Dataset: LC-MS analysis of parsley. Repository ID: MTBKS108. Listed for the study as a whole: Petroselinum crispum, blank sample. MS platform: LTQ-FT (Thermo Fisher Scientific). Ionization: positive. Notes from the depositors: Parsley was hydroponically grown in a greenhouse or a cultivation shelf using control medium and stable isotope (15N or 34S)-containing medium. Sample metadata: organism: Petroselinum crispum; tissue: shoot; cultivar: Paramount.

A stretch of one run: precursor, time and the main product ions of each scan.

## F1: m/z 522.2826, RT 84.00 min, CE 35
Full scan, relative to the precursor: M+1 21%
337.3253 100
503.4342 38
504.3270 14
184.0291 10
185.0977 2

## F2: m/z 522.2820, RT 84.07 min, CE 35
337.3381 100
503.4022 21
504.2719 14
184.0712 5
185.0757 1

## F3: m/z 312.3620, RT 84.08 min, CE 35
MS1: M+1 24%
294.3192 100
284.1730 25
295.1149 25
296.8594 18
270.9072 16
253.2302 11
240.9057 11
238.1486 11
266.9348 10
269.9885 9
225.1560 8
264.2781 8
182.0328 6
303.0729 6
256.8721 6
281.0762 6
186.2117 6
94.9775 5

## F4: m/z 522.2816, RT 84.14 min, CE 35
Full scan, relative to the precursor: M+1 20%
337.3165 100
504.2675 14
503.4503 11
183.9973 3
185.0943 1

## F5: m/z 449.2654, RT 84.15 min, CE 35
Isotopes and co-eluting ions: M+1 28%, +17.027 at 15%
337.3203 100
431.0888 61
187.0682 8
263.1677 6
168.9322 5
403.2750 3
245.2191 3
351.1567 2
391.1775 2
195.2112 2
207.2336 2
412.8705 2
432.0776 2
389.3705 2
428.1163 2
405.4081 2
388.3706 2
205.1402 2

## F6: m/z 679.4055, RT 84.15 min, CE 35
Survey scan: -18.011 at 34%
661.5220 100
519.4509 91
660.4611 50
517.4640 48
643.5291 41
520.4689 38
523.4697 31
499.4324 22
623.1702 20
537.4236 20
209.1139 15
337.2813 15
515.5048 15
381.2405 14
433.6558 14
379.2598 13
565.6342 12
621.2946 11

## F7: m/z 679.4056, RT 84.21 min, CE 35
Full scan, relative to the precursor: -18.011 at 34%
661.4897 100
519.5761 91
520.5656 54
660.5097 39
537.5101 30
643.1804 27
499.4576 26
538.3184 16
239.1320 14
337.2181 14
517.4556 14
427.4476 11
211.2275 11
635.4868 11
487.3105 10
301.3614 10
529.0497 9
569.2619 9

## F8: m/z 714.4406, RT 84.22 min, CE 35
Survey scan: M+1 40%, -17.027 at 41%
695.9357 100
661.2560 47
696.6489 41
468.1630 35
573.4852 26
650.3418 26
643.3607 24
525.9938 20
517.7015 20
670.7724 19
654.3992 17
697.6491 17
313.2983 16
631.3978 16
237.1620 15
662.1745 15
534.2651 15
307.2290 14

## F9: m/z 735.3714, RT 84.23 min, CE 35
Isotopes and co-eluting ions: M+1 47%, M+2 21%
716.5318 100
717.4230 75
507.3426 69
642.6102 55
691.5258 26
485.2332 24
677.4315 21
601.5877 20
573.5829 19
641.6052 17
690.6580 15
718.0298 14
698.7890 14
646.4699 13
395.2269 12
689.7971 12
508.5350 12
334.1643 11

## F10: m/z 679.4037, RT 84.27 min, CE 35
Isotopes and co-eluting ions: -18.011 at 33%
519.4256 100
661.4238 79
520.4317 64
537.3251 29
660.4316 24
337.2694 19
239.2890 18
517.4924 14
521.6564 10
635.4268 9
643.2740 9
538.5807 8
499.4998 8
283.2072 8
427.3478 7
617.2064 7
625.3942 6
429.2017 6

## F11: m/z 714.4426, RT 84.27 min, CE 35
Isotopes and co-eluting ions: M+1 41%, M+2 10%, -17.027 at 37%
695.9177 100
696.9102 41
679.2108 37
462.9341 32
678.3525 28
415.3599 26
603.0920 24
601.7430 22
387.0549 20
576.0692 19
661.1175 19
503.2979 18
571.5979 17
698.1000 16
590.3906 16
496.1448 16
448.5204 16
653.5125 16

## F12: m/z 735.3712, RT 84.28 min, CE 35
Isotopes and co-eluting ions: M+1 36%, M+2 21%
716.7122 100
507.2865 62
717.6268 35
642.5116 31
661.1379 26
643.5396 23
601.4011 20
726.7242 15
485.3745 14
634.3762 13
375.4070 13
454.3542 12
699.4698 12
317.3425 12
556.3970 11
605.4567 11
600.6262 11
412.2145 11

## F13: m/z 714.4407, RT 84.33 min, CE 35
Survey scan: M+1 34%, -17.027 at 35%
696.4852 100
517.2707 76
678.1115 51
695.4604 41
559.1313 37
684.2795 36
629.5989 30
541.2207 27
506.5629 26
668.5211 23
601.8233 21
618.9112 20
669.7295 19
584.2343 19
376.3110 17
512.2138 17
661.7114 16
654.4501 16

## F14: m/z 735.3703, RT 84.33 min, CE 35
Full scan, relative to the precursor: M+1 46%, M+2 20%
717.5496 100
507.2598 77
600.4294 56
716.6556 48
508.6160 33
642.7404 30
642.0139 28
485.3613 27
661.5994 25
703.6224 20
609.7872 19
677.2787 18
643.7574 17
674.4555 15
577.7590 15
582.4697 14
599.3203 14
271.0540 14

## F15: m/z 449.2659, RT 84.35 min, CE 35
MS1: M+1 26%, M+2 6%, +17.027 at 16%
337.3278 100
431.1720 44
430.3472 7
168.9489 7
263.2314 6
186.9834 5
351.2900 2
412.9695 2
389.2077 2
391.4048 2
403.3346 2
287.3321 2
361.2969 2
407.7926 1
345.3180 1
417.4287 1
205.1525 1
267.3056 1

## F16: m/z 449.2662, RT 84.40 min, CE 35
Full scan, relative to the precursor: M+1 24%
337.3122 100
431.0972 59
169.0295 7
245.2868 6
263.2389 5
413.2507 4
187.0150 3
375.0731 3
391.3290 2
405.1473 2
389.2878 2
431.7860 2
400.3203 2
411.0117 2
401.8156 2
279.3299 1
296.8811 1
405.7861 1

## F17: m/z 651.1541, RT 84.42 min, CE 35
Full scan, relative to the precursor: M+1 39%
271.0774 100
519.1137 63
509.4359 7
475.1645 5
565.1807 4
633.3552 4
632.3942 4
433.0658 4
510.4254 2
313.1051 1
501.3118 1
403.2515 1

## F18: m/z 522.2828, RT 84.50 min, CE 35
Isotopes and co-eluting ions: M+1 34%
337.3018 100
503.4858 11
504.4054 11
184.0735 2

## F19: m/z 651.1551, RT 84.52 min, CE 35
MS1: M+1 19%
271.0840 100
519.1713 61
565.1874 7
433.0454 6
475.1637 3
509.4733 3
632.5172 2
633.3000 2
501.0872 2
403.2482 2
510.4688 1
313.2621 1
607.4756 1

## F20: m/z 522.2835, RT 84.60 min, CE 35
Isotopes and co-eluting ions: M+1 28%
337.3203 100
504.3710 18
503.4125 11
184.0702 4
350.3334 2
338.1496 1

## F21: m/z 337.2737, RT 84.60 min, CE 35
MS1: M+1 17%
263.2951 100
245.2048 62
319.3092 54
161.1431 44
175.1641 42
163.0613 41
133.0981 41
121.0373 41
147.0876 37
109.0558 37
149.0316 32
107.0018 30
135.0684 29
104.9583 28
122.9678 26
137.0561 24
119.0080 24
189.1000 22

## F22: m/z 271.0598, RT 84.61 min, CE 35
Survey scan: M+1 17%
153.0247 100
203.0912 80
253.2473 51
229.1594 45
243.1763 26
225.1112 24
187.0852 22
215.2650 18
211.1578 13
230.0824 13
118.9545 12
121.0226 11
252.1990 11
145.0092 10
158.9391 9
173.0838 8
169.1299 8
226.1714 8

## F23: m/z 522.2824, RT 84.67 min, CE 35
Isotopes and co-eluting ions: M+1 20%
337.3710 100
503.4064 16
504.4124 16
184.0835 5
350.2710 1
185.0730 1

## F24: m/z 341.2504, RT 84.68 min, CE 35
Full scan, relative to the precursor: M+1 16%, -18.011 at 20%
323.2175 100
135.0866 8
247.2437 8
217.0902 8
231.1346 6
243.1665 5
121.0289 5
149.0391 4
305.3429 4
245.1647 4
299.2217 3
151.0860 3
106.9827 3
285.2771 3
259.1542 3
191.1273 2
203.1548 2
271.2184 2

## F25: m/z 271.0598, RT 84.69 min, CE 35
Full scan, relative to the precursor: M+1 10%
153.0069 100
202.9536 68
253.1596 51
229.2108 34
225.1799 24
243.2585 20
145.0876 14
256.0175 13
215.0995 12
241.2397 9
162.9742 9
230.1366 8
211.0497 7
213.1767 7
119.0337 7
201.1735 6
170.8377 6
158.0907 6

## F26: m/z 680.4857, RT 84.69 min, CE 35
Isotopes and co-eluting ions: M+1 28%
662.4084 100
519.5446 24
648.1490 21
520.9035 17
619.7650 16
606.5027 16
452.7657 15
521.6336 13
618.9213 12
651.4820 12
594.4349 12
498.3935 12
518.4236 11
338.3434 11
378.9545 10
227.2704 10
530.5085 10
489.6666 10

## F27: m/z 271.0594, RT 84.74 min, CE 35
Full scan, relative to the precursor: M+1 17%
152.9184 100
203.0659 80
229.1316 48
253.2657 40
243.2079 29
224.9907 29
215.0611 14
163.1318 10
212.9840 10
230.0586 9
211.1373 8
186.9448 8
144.9585 8
153.9662 8
185.1986 8
151.0179 7
198.9101 6
159.0581 6

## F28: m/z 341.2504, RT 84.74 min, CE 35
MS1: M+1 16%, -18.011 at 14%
323.2472 100
247.2882 8
135.0709 6
217.1682 6
121.0350 6
231.1458 5
149.1250 5
243.2743 3
299.2112 3
245.1624 3
305.3681 3
151.0744 3
285.3545 3
109.0837 3
229.1095 3
203.1224 3
161.1437 2
257.1711 2

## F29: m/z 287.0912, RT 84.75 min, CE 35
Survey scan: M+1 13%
203.0148 100
202.0900 9
201.0085 5
215.1135 3
268.2786 2
269.1585 1
258.0581 1

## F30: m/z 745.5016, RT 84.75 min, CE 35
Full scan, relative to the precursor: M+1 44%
450.4008 100
469.4963 98
727.4767 65
449.3095 50
468.4162 44
656.6657 36
726.5478 30
467.3401 28
704.1129 27
717.5696 19
479.5287 17
423.3818 16
728.4096 16
699.3460 16
671.7746 15
635.1745 15
403.1733 15
623.1797 15

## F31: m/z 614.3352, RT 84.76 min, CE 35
596.5242 100
595.3796 74
541.7007 24
579.0276 21
586.1916 20
583.0203 18
568.2625 17
577.8260 16
605.7330 16
597.3170 16
555.5141 16
459.3568 14
371.3046 13
457.3112 13
493.4156 12
355.2593 12
443.2821 11
440.1747 11

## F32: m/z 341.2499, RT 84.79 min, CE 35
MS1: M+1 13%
323.2429 100
247.2973 9
217.1895 7
135.0818 6
231.1776 6
149.1025 5
121.0625 5
305.2560 4
109.0444 4
245.1950 4
243.2518 4
299.1760 3
150.9519 3
271.0305 3
189.1667 3
229.1273 2
191.0794 2
107.0026 2

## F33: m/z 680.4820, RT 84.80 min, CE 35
662.1429 100
539.6911 41
589.9968 29
352.8179 28
587.3663 25
531.6721 24
616.1490 21
433.2164 20
524.2697 20
663.0234 20
324.8370 19
608.1367 19
606.3180 19
411.3325 19
356.4317 18
508.8683 18
521.3765 17
636.5266 17

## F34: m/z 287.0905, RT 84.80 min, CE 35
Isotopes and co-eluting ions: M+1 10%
202.9879 100
202.1399 8
201.0054 5
215.0777 3
268.2807 2
259.1888 1
269.2861 1

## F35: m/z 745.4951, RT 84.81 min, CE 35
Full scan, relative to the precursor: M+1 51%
727.2549 100
450.4488 92
467.3201 87
701.0995 41
393.4413 41
468.3662 41
449.5317 37
728.4653 29
583.6387 27
710.4394 26
736.1146 24
611.5505 23
631.0563 21
573.4963 19
726.1904 18
515.4575 18
723.9505 13
617.3580 12

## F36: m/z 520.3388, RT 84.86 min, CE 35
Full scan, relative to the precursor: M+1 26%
502.4362 100
184.0023 33
511.3468 3
272.0750 1
503.2707 1
475.0936 1

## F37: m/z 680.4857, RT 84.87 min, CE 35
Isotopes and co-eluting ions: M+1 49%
662.4077 100
539.3575 32
300.9708 29
536.0231 22
648.4429 20
305.1860 19
663.4637 18
634.2475 16
600.9804 16
547.5021 16
636.5941 16
482.3556 15
440.4705 15
519.4924 15
258.2281 15
609.7199 15
652.5180 14
461.2187 12

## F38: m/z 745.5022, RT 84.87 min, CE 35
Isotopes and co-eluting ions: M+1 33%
468.2232 100
450.3449 86
467.2900 74
449.3943 65
727.8184 64
633.1608 60
617.3256 51
451.2625 49
395.3911 49
394.4106 48
726.7931 47
412.4139 42
713.8643 32
645.1525 30
408.4593 29
483.8798 27
469.4861 26
535.6147 24

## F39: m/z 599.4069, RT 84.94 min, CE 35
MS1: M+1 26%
581.4521 100
507.3906 67
221.1021 24
349.3212 17
275.3210 16
391.3378 13
563.7399 11
580.4244 10
441.5162 9
539.3779 9
563.0443 9
427.3451 9
209.1153 8
299.3160 8
355.3389 7
321.1834 7
419.3714 7
584.7789 7

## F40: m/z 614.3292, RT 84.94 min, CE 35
595.6429 100
596.4885 51
418.4824 39
553.3354 37
441.4592 35
578.4290 29
554.1681 26
532.3106 21
443.8384 20
515.5593 18
505.2319 15
568.3699 15
540.5417 15
301.1597 14
560.5951 14
529.2492 14
509.4752 14
365.2993 14

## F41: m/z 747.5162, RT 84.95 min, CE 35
729.5336 100
711.3470 43
701.3754 37
668.5739 27
689.7096 24
633.3878 22
535.7004 21
569.9581 19
575.4213 18
420.7050 18
483.5278 17
480.2288 16
617.5164 16
507.2108 16
656.6276 15
704.2545 15
718.8745 13
468.3271 13

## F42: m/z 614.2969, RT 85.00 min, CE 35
595.5606 100
596.4238 47
604.5284 24
553.4127 16
593.6853 14
539.0652 13
569.3859 13
581.6454 12
555.6736 12
549.7952 12
270.9232 11
597.4383 11
567.4770 11
437.0081 11
515.4842 11
517.6172 10
483.3908 9
577.5701 9

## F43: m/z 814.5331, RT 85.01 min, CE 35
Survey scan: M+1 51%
796.2495 100
505.3107 70
797.0275 46
768.5234 40
787.5628 32
725.5806 27
778.6417 25
634.5665 25
716.8857 21
576.1718 21
309.1826 16
573.6727 16
745.4988 15
500.3564 14
362.3878 14
643.3763 14
479.4599 13
652.8513 13

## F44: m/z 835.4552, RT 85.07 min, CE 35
817.4841 100
816.2578 64
585.4941 43
507.4278 26
634.4471 25
732.2540 23
456.3724 23
523.2310 22
767.8704 21
555.5524 19
525.3593 19
492.4744 18
551.4857 18
753.6983 17
704.3997 16
557.4779 15
388.1068 14
598.1993 14

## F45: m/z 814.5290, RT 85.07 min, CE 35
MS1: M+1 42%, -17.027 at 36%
796.5407 100
786.6620 46
757.9180 45
778.2268 41
501.3024 41
755.4678 36
505.6892 36
479.5641 33
795.5573 33
650.5463 29
425.2908 26
464.2561 24
768.3315 24
507.5587 24
456.3757 23
797.3973 22
503.3508 22
787.6216 22

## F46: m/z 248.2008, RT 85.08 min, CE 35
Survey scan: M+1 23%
121.9956 100
104.9773 51
207.1239 2
109.1366 1

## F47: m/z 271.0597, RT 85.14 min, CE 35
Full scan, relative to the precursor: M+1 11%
152.9827 100
203.0594 85
253.2102 49
225.0845 40
229.1357 37
243.1355 25
230.0053 20
215.1845 16
145.0691 12
210.9583 12
197.1200 11
120.9292 11
252.1466 10
163.0768 10
201.0776 8
242.1975 8
119.0651 8
133.0176 8

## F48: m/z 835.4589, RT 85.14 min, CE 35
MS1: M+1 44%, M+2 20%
816.5544 100
585.3328 96
817.6274 92
507.3954 52
772.2396 42
567.3383 41
441.2421 31
765.5282 30
635.3632 26
784.4543 26
487.4060 25
524.5942 25
474.7143 24
672.5417 24
477.4233 23
716.3016 22
455.2953 22
550.5304 22

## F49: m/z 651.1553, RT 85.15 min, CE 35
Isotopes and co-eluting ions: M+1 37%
271.1080 100
519.2003 63
433.1697 7
633.5151 4
565.1959 4
632.5790 3
475.1172 3
313.1459 2
403.1974 2
501.2645 2
607.2198 2
483.1569 1
619.2540 1

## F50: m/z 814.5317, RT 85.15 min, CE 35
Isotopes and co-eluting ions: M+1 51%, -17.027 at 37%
652.4340 100
796.5877 74
659.4252 34
646.7440 27
680.7059 27
551.3270 27
264.1675 26
795.1430 24
491.4323 21
751.3782 18
675.6439 17
797.8810 17
597.1793 17
565.4991 17
790.9283 16
395.1653 16
530.1588 15
461.3970 15

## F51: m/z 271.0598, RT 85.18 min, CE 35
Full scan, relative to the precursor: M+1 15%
152.9876 100
203.0764 63
253.0977 34
229.2164 30
243.1260 19
225.0755 14
145.0836 12
173.0276 12
121.1131 12
230.2108 10
235.1982 9
211.0792 8
153.9923 7
187.1240 6
163.0892 6
253.7141 5
256.1339 5
242.0194 5

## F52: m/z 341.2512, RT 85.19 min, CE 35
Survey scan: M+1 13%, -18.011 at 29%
323.2826 100
322.6687 11
247.1945 9
135.1148 7
121.0079 6
231.1219 5
305.2877 5
243.0515 4
245.2288 4
107.0496 3
149.1566 2
299.3288 2
108.9917 2
187.1369 2
172.9815 2
169.0245 2
157.1187 2
159.0109 2

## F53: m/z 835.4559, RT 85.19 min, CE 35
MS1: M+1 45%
817.6514 100
406.4697 76
816.5154 71
765.7856 69
507.2847 58
585.3553 57
523.1564 56
614.3190 54
635.1957 51
492.2778 50
655.5208 48
455.4120 43
627.2579 40
461.3151 39
695.6345 37
813.0093 36
679.5681 35
498.6061 34

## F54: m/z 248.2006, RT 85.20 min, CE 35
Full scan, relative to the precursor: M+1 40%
121.9540 100
104.9884 49
207.0811 2
233.0430 2
108.9689 1

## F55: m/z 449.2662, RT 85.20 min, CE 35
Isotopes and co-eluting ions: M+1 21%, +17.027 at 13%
338.3798 100
432.3492 73
337.2940 37
431.4740 32
169.0714 8
391.3253 6
375.1544 6
389.1808 6
407.8497 5
433.5260 5
361.1944 5
414.3390 4
333.8729 4
379.3223 4
286.1263 4
401.0734 3
429.0855 3
405.4071 3

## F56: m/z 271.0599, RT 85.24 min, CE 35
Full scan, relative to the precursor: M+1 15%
152.9667 100
203.0938 63
253.0976 39
229.1572 24
225.1876 20
243.1006 20
230.0961 11
119.0254 11
145.1520 10
154.1400 9
173.1415 6
211.2687 6
146.1061 5
235.0966 5
177.2262 5
254.8672 4
215.0183 4
201.0262 4

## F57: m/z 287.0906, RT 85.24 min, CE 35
203.0079 100
202.0243 6
201.0168 6
214.9780 3
269.2420 2
268.3182 2
258.0243 1

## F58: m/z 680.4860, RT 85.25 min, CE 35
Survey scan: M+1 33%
662.4575 100
644.2629 43
661.4437 42
635.3870 39
634.1668 31
621.4292 30
355.1772 30
620.4353 28
597.7681 27
645.5362 23
311.0787 22
542.5467 21
610.0517 21
498.8185 20
503.9704 19
619.7824 18
590.0086 17
652.6367 16

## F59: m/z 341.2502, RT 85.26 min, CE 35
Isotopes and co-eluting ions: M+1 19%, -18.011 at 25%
323.2030 100
247.2483 8
135.0924 8
120.9929 5
231.0791 4
243.2172 3
305.3229 3
245.2275 3
149.1363 3
173.0792 2
299.3024 2
107.0377 2
313.2552 2
109.0483 2
136.9706 2
161.0622 2
187.1131 2
281.2240 2

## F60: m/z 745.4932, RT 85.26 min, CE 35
468.4141 100
450.3124 90
727.3605 78
449.3553 69
394.4216 26
602.3629 25
643.3276 25
589.7994 23
678.9140 21
467.4614 21
451.3248 19
469.4672 19
412.4175 19
693.1022 19
582.5493 17
617.3596 15
427.6718 13
692.1081 13

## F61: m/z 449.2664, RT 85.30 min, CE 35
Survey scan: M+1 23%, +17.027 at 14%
337.3176 100
431.1881 41
430.4584 8
169.0878 7
263.2337 6
245.1675 5
375.2248 2
413.1496 1
349.3600 1
335.0384 1
389.3584 1
187.1311 1
432.3337 1
351.2786 1
287.1978 1
403.2936 1
361.3525 1

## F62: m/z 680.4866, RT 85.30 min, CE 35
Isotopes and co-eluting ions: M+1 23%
662.5911 100
661.8446 59
447.4619 21
538.5496 21
326.8877 21
472.9473 19
518.1721 19
436.0688 15
496.2297 13
590.6869 11
564.8183 11
522.4676 10
652.2693 10
478.5816 10
582.7325 9
575.5881 9
301.1407 9
189.9936 9

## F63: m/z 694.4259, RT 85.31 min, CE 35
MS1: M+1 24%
553.4102 100
337.2728 48
535.4532 32
477.4968 26
517.5933 19
663.3939 18
273.2161 9
465.4051 9
595.8023 7
676.1811 7
519.5765 7
255.2793 5
239.2726 5
447.5305 5
596.7058 4
552.0139 4
634.8151 4
640.6722 4

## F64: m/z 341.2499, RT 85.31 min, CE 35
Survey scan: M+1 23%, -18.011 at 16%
323.2764 100
135.0634 7
231.1345 6
247.3114 5
121.0699 5
243.0950 4
149.1461 3
245.1815 3
305.3156 3
299.3294 3
313.1938 2
183.1303 2
187.1533 2
107.0617 2
143.0464 2
295.1937 2
109.0719 1
282.8963 1

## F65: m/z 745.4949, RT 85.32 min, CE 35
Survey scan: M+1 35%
450.4350 100
468.3643 86
727.6573 57
467.2080 31
449.3532 30
701.4780 24
703.5641 19
451.3517 19
311.0852 18
469.4620 18
337.8715 15
423.4708 13
547.5778 13
615.4282 12
699.6047 11
485.3961 11
407.2835 10
408.4863 10

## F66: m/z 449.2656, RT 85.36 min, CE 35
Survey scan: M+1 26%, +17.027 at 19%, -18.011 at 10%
337.3162 100
431.1154 55
169.0451 11
389.1987 2
391.3514 2
432.1207 2
386.4325 2
287.3182 1
413.6934 1
412.9494 1
440.7832 1
402.8974 1
405.4504 1
420.2282 1
307.2264 1

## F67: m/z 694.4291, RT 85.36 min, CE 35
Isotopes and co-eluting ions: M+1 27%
553.4790 100
337.2347 40
477.4817 27
535.3803 21
517.4791 19
465.4518 13
663.5179 11
255.1901 10
239.2521 8
273.2037 8
676.6534 7
519.3992 7
447.4690 6
675.4935 6
353.4187 6
257.2019 6
649.6242 4
658.4826 4

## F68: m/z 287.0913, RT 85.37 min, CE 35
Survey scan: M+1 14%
202.9799 100
202.1581 10
201.0534 5
215.0916 2
258.1182 2
269.1414 1
259.0903 1

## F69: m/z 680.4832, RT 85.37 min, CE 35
661.8530 100
662.6588 82
648.1700 61
657.5110 39
636.7262 38
652.9088 34
606.1295 31
649.7432 28
462.0573 28
620.6220 27
524.2294 27
301.3637 26
327.2900 25
663.3847 23
644.3396 23
647.1127 23
531.8116 23
575.7715 22

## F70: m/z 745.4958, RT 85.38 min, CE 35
449.2761 100
450.4086 75
727.0081 69
468.5536 65
467.3595 64
573.5643 58
393.1667 45
727.7200 44
704.2637 37
469.5303 36
401.4112 30
406.6707 29
407.4164 26
395.3091 24
671.3292 24
566.7703 23
374.1665 21
373.2830 19

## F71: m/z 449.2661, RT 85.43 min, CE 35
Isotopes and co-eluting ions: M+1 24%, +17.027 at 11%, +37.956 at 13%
337.2535 100
431.2160 41
168.9888 8
263.2959 5
245.2737 4
389.3534 3
391.2910 2
187.1039 2
385.3999 2
413.1834 2
417.2295 2
320.2946 1
404.8353 1
433.1422 1
421.1191 1
351.4112 1
249.1960 1
361.3525 1

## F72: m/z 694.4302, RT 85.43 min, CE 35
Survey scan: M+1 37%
553.5584 100
337.3078 48
535.4493 32
517.5422 24
477.4525 23
273.2916 18
552.8655 14
255.2460 11
239.1610 10
199.1785 6
676.5910 5
263.2812 5
663.6226 5
243.1356 4
447.3770 4
675.4741 4
596.4177 4
407.4155 4

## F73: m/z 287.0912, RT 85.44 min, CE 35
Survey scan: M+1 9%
203.0197 100
202.2333 12
200.9988 5
215.1383 3
269.2259 3
258.1690 2
268.1486 2
259.1174 1

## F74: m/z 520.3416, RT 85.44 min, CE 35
502.4060 100
184.0786 39
475.3948 4
419.3811 3
503.1553 2
317.2927 2
272.1122 2
430.4150 2
422.4308 2
337.3594 2
471.0490 2
257.9263 1
380.1636 1
503.9310 1
420.3810 1
378.7384 1
455.2069 1
349.0020 1
